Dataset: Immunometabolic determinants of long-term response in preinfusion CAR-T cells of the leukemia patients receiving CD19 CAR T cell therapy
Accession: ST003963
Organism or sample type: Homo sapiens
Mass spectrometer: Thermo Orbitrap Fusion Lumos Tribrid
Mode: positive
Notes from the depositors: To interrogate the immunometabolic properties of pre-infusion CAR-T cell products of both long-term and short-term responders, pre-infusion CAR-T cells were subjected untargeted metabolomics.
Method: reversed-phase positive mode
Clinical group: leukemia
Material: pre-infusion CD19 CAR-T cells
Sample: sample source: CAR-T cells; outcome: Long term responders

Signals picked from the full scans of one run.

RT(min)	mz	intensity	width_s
0.97	258.865	1.4e6	2
0.97	344.845	1.2e6	2
0.97	458.765	1.1e6	2
0.97	518.720	1.0e6	2
0.97	260.862	9.9e5	2
0.97	158.922	9.7e5	3
0.97	284.841	9.5e5	2
0.97	358.821	8.2e5	2
0.97	140.903	7.6e5	2
0.97	416.780	6.0e5	2
0.98	131.118	1.6e6	3
0.98	120.966	8.2e5	4
0.98	126.022	5.5e5	3
0.98	322.863	5.4e5	2
0.98	300.863	5.4e5	3
0.98	520.765	5.3e5	2
0.98	169.058	3.5e5	2
0.99	462.806	8.7e5	2
0.99	143.988	3.4e5	3
0.99	323.012	2.7e5	2
1.00	278.881	1.0e6	3
1.00	524.806	8.2e5	2
1.00	240.925	6.7e5	4
1.00	764.723	4.8e5	2
1.00	244.896	4.7e5	3
1.00	333.965	4.4e5	2
1.00	518.799	4.2e5	2
1.00	360.884	3.4e5	6
1.00	326.014	3.0e5	3
1.00	425.908	2.9e5	2
1.00	192.987	2.7e5	8
1.00	305.001	2.5e5	6
1.00	214.969	2.3e5	4
1.01	742.742	1.1e6	2
1.01	280.092	8.6e5	3
1.01	600.801	8.6e5	3
1.01	398.840	7.3e5	3
1.01	311.983	6.9e5	2
1.01	132.065	6.6e5	154
1.01	274.990	5.4e5	8
1.01	862.700	5.3e5	2
1.01	214.006	5.0e5	2
1.01	209.073	5.0e5	4
1.01	283.019	4.8e5	6
1.01	664.982	4.0e5	2
1.01	784.941	3.3e5	2
1.01	290.001	3.2e5	2
1.01	394.949	3.1e5	9
1.01	638.757	3.1e5	2
1.01	196.961	3.0e5	6
1.01	143.107	3.0e5	31
1.01	720.760	2.5e5	2
1.01	519.000	2.4e5	3
1.01	904.899	2.0e5	7
1.01	602.981	2.0e5	7
1.01	400.051	1.9e5	2
1.01	818.737	1.9e5	5
1.02	762.958	1.4e6	5
1.02	461.041	9.8e5	6
1.02	115.039	9.7e5	2
1.02	325.027	9.1e5	3
1.02	658.974	4.3e5	4
1.02	581.000	4.2e5	3
1.02	221.042	3.5e5	6
1.02	152.032	3.3e5	2
1.02	444.986	2.6e5	3
1.02	1002.875	2.6e5	8
1.02	102.055	2.6e5	5
1.02	164.057	2.3e5	142
1.02	165.066	2.0e5	18
1.02	193.122	1.9e5	37
1.02	138.066	1.8e5	17
1.02	477.015	1.6e5	6
1.02	163.050	1.6e5	5
1.03	183.086	1.3e6	3
1.03	165.076	1.3e6	4
1.03	621.018	1.2e6	5
1.03	137.132	1.0e6	6
1.03	903.133	9.9e5	3
1.03	882.917	7.6e5	5
1.03	860.934	6.6e5	3
1.03	147.065	5.9e5	4
1.03	145.068	5.0e5	138
1.03	131.052	4.7e5	5
1.03	1023.091	4.5e5	3
1.03	111.044	4.3e5	20
1.03	137.059	4.0e5	179
1.03	517.032	3.4e5	4
1.03	176.139	3.2e5	4
1.03	958.912	3.1e5	3
1.03	143.070	3.0e5	14
1.03	980.894	2.9e5	4
1.03	778.932	2.7e5	4
1.03	1078.870	2.3e5	4
1.03	619.199	2.3e5	2
1.03	139.039	2.2e5	24
1.03	898.889	2.0e5	3
1.03	775.042	1.9e5	3
1.03	122.060	1.9e5	135
1.03	154.131	1.9e5	9
